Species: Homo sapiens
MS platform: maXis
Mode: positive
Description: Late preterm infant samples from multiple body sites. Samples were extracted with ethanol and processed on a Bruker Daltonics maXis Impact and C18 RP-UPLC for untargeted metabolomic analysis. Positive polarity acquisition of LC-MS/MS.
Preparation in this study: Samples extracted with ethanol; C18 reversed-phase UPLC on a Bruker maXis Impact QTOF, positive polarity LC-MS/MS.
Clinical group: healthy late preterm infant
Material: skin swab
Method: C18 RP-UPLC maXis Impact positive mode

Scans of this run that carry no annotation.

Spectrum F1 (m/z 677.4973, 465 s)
ProductMz INTENSITY
  337.112        26
  338.112         5
  361.276         1
  365.143        47
  366.146         8
  367.150         1
  631.396         1
  675.475         2
  677.494       100

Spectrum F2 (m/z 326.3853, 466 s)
ProductMz INTENSITY
  184.210         1
  186.226        20
  187.229         2
  269.206         1
  326.385       100

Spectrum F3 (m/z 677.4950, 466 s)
ProductMz INTENSITY
  337.112        22
  338.117         4
  361.275         1
  365.143        51
  366.148        10
  367.155         1
  675.428         1
  675.484         1
  677.495       100

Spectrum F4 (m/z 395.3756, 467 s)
ProductMz INTENSITY
   91.056        33
  105.073        44
  109.102        30
  119.088        35
  131.089        29
  133.105        30
  145.104       100
  147.120        66
  159.118        68
  395.373        61

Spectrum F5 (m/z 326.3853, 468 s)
ProductMz INTENSITY
  184.210         2
  186.225        20
  187.228         3
  326.386       100

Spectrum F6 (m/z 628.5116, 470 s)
ProductMz INTENSITY
  133.087        83
  177.117        57
  197.227        33
  261.116        94
  337.110        61
  409.135       100
  410.141        29
  625.049        71
  626.347        43

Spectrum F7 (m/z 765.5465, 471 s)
ProductMz INTENSITY
  337.114        13
  338.115         3
  449.309         2
  451.277        33
  452.277        13
  762.505         3
  763.472         5
  765.549       100

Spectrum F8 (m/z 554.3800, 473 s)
ProductMz INTENSITY
  551.363         8
  551.651         5
  554.385       100

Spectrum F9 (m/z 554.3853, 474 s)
ProductMz INTENSITY
  551.369        11
  554.383       100

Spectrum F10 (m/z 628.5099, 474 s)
ProductMz INTENSITY
  133.089       100
  177.113        63
  445.376        39
  625.054        69
  625.409        37

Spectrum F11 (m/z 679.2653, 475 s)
ProductMz INTENSITY
  337.112        56
  338.115         9
  365.078         3
  365.144       100
  366.147        20
  367.152         3
  677.494        58

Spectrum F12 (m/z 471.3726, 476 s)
ProductMz INTENSITY
  425.352         5
  453.347        11
  471.375       100

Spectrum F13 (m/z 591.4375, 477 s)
ProductMz INTENSITY
  337.113         1
  393.361         2
  411.371       100
  412.375        30
  413.379         5
  429.379         5
  430.372         2
  589.339         2
  589.440        71
  591.446         6

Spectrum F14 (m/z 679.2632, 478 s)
ProductMz INTENSITY
  337.112        46
  338.113         9
  339.116         2
  365.077         2
  365.143       100
  366.146        23
  367.150         3
  677.271         1
  677.493        87

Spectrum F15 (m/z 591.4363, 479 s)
ProductMz INTENSITY
  147.115         3
  289.262         2
  317.178         2
  411.371       100
  412.374        33
  413.380         8
  429.378         5
  589.440        84
  591.439         5

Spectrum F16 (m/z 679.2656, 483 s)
ProductMz INTENSITY
  337.111        50
  338.114        12
  339.116         1
  365.143       100
  366.145        20
  367.150         3
  677.491        49

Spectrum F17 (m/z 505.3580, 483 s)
ProductMz INTENSITY
  337.168         5
  502.390        74
  503.284         4
  503.340         8
  503.394        18
  505.362       100

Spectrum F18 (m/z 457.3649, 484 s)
ProductMz INTENSITY
  149.062         2
  161.137         2
  403.346         1
  421.355         6
  422.359         4
  437.346         2
  438.351         2
  439.372         2
  455.360        11
  457.359       100

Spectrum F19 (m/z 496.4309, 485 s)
ProductMz INTENSITY
  133.092        31
  365.200        34
  385.148        29
  441.219        62
  493.342       100
  494.335        72
  494.579        40

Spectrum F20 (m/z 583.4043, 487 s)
ProductMz INTENSITY
  133.091         3
  267.160         4
  337.103         4
  483.381         4
  558.026         4
  580.394         5
  581.400         6
  583.402       100

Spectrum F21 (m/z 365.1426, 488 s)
ProductMz INTENSITY
  243.106         5
  365.143       100

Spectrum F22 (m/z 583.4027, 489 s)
ProductMz INTENSITY
  125.099         3
  267.163         5
  365.141         3
  483.378         4
  581.368         4
  583.405       100

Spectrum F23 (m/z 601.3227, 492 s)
ProductMz INTENSITY
  179.071        12
  259.039        14
  315.103        36
  316.106         6
  471.186        10
  499.256        11
  501.271         4
  527.248        15
  545.259        18
  601.322       100

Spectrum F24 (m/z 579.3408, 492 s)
ProductMz INTENSITY
  180.993        58
  199.006        11
  216.993        11
  219.009         9
  235.004        44
  237.057        10
  244.988        19
  263.000       100
  264.003        10
  319.063        17

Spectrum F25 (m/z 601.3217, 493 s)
ProductMz INTENSITY
  179.071        11
  259.039        14
  315.102        36
  316.105         4
  471.184         9
  499.251         9
  527.248        14
  528.253         5
  545.259        18
  601.322       100

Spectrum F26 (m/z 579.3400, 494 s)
ProductMz INTENSITY
  152.998         8
  180.993        46
  199.004         9
  216.995        10
  235.004        34
  244.990        16
  263.000       100
  264.004        11
  319.064        14
  449.202         9

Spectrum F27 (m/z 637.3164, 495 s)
ProductMz INTENSITY
  147.121         5
  337.031        22
  393.091        30
  394.097         6
  525.190        29
  526.190         7
  581.253       100
  582.255        34
  583.256         5
  637.317        35

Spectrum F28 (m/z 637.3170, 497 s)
ProductMz INTENSITY
  147.120         6
  337.030        30
  393.093        39
  394.097         6
  525.191        32
  526.193         8
  581.253       100
  582.257        32
  583.261         7
  637.316        38

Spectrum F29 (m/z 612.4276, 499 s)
ProductMz INTENSITY
  180.995         4
  223.138         4
  267.165         4
  315.097         4
  337.108         5
  365.142         4
  612.425       100

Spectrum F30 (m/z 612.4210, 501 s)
ProductMz INTENSITY
  315.101         3
  609.358         2
  609.421         4
  610.432         4
  612.424       100

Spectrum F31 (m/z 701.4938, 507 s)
ProductMz INTENSITY
  310.287         5
  337.113         4
  365.140         7
  701.493       100

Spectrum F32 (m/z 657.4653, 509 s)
ProductMz INTENSITY
  337.115         5
  338.114         6
  339.118         5
  654.404         4
  657.465       100

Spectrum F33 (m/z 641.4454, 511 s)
ProductMz INTENSITY
  325.205        12
  337.108         8
  638.448         5
  639.437         4
  641.443       100

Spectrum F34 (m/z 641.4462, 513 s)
ProductMz INTENSITY
  325.204         5
  337.109         5
  621.432         2
  638.420         2
  639.370         3
  641.445       100

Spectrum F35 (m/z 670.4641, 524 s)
ProductMz INTENSITY
  337.108         3
  667.420         6
  667.508         5
  668.387         3
  668.419         4
  670.465       100

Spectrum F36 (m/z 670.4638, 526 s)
ProductMz INTENSITY
  667.423         4
  667.528         2
  668.423         2
  670.465       100

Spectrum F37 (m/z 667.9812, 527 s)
ProductMz INTENSITY
  447.301        81
  505.343        51
  564.395        51
  665.430       100
  665.492        71
  666.472        66

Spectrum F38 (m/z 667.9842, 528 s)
ProductMz INTENSITY
  175.135        96
  337.111       100
  563.385        56
  665.456        98
  666.469        67

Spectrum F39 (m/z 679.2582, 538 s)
ProductMz INTENSITY
  108.086         2
  117.090         4
  175.137         2
  233.177         2
  337.110        53
  338.109         9
  365.141       100
  366.144        23
  367.145         4
  677.419         3

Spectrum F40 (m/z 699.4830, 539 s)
ProductMz INTENSITY
  117.093         2
  186.128         2
  337.109         3
  505.342         1
  506.361         1
  699.482       100

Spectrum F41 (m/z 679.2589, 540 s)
ProductMz INTENSITY
  108.087         4
  117.096         4
  137.110         2
  175.133         3
  337.108        45
  338.110         6
  365.140       100
  366.145        20
  367.150         2
  677.427         2

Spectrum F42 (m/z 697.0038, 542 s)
ProductMz INTENSITY
  117.093        31
  337.106        23
  355.298        30
  384.331       100
  401.347        22
  693.463        47
  694.464        26
  695.491        23

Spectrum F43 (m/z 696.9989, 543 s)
ProductMz INTENSITY
  105.071         8
  337.106         9
  355.310        14
  384.331       100
  385.342        11
  401.361        56
  402.368        14
  665.600        37
  693.466        11
  695.472        10

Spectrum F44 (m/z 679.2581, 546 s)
ProductMz INTENSITY
  337.111        44
  338.109         6
  365.140       100
  366.144        24
  367.148         4
  381.389        20
  645.633        20
  646.641         7
  663.643         3
  677.452         3

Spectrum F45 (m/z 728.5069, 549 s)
ProductMz INTENSITY
  175.138         2
  233.183         2
  337.106         2
  389.254         3
  725.499        13
  725.835        15
  726.175         9
  726.516         2
  726.844         3
  728.504       100

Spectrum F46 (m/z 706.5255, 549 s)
ProductMz INTENSITY
   87.047        11
  108.085         9
  115.077        12
  117.094        22
  157.124        13
  175.136        14
  233.176        13
  337.107        15
  365.140       100
  366.143        18

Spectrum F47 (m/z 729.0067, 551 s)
ProductMz INTENSITY
  117.092         1
  447.307         1
  621.432         1
  725.513         4
  725.841         7
  726.173         5
  726.509         3
  726.841         1
  727.498         4
  729.006       100

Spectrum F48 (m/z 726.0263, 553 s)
ProductMz INTENSITY
  117.093        66
  175.133        47
  186.127        40
  233.175        27
  337.108       100
  505.334        22
  723.403        40
  724.399        21

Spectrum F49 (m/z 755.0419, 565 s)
ProductMz INTENSITY
  157.104        56
  337.106        46
  389.252        97
  447.306       100
  448.299        35
  505.328        35
  563.386        65
  564.390        54
  621.427        50
  679.466        55

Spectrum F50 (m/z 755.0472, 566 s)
ProductMz INTENSITY
  117.092        73
  157.104        49
  186.128        58
  337.101        80
  389.259       100
  447.290        57
  621.432        83
  737.500        67

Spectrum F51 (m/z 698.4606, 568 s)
ProductMz INTENSITY
  337.109        10
  675.445         5
  675.952         5
  676.459         5
  694.979         4
  698.459       100

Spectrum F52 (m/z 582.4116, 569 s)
ProductMz INTENSITY
  558.018         6
  579.354        11
  580.364         8
  582.407       100

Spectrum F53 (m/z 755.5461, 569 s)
ProductMz INTENSITY
  337.113       100
  389.254        61

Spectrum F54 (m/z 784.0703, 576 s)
ProductMz INTENSITY
  115.076        48
  137.109        68
  175.135       100
  233.178        59
  337.110        53
  389.255        93
  447.299        95
  563.377        99
  621.423        52
  737.515        48

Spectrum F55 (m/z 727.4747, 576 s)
ProductMz INTENSITY
  115.077         8
  175.134         7
  475.295         5
  704.491         5
  725.505        12
  725.837        17
  727.479       100

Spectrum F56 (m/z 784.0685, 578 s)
ProductMz INTENSITY
   99.084        41
  115.078        40
  117.097        85
  175.134        67
  389.251        57
  447.298        56
  505.335       100
  563.380        67
  621.426        51
  679.465        66

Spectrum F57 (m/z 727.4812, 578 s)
ProductMz INTENSITY
  117.094         7
  137.108         5
  157.124        10
  704.497         6
  725.500        19
  725.840        17
  727.475       100

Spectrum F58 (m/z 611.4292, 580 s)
ProductMz INTENSITY
  423.369         6
  611.426       100

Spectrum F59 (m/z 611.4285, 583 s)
ProductMz INTENSITY
  423.358         5
  611.429       100

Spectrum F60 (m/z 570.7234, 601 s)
ProductMz INTENSITY
  203.093         6
  232.118         7
  249.065         8
  261.135         6
  570.723       100
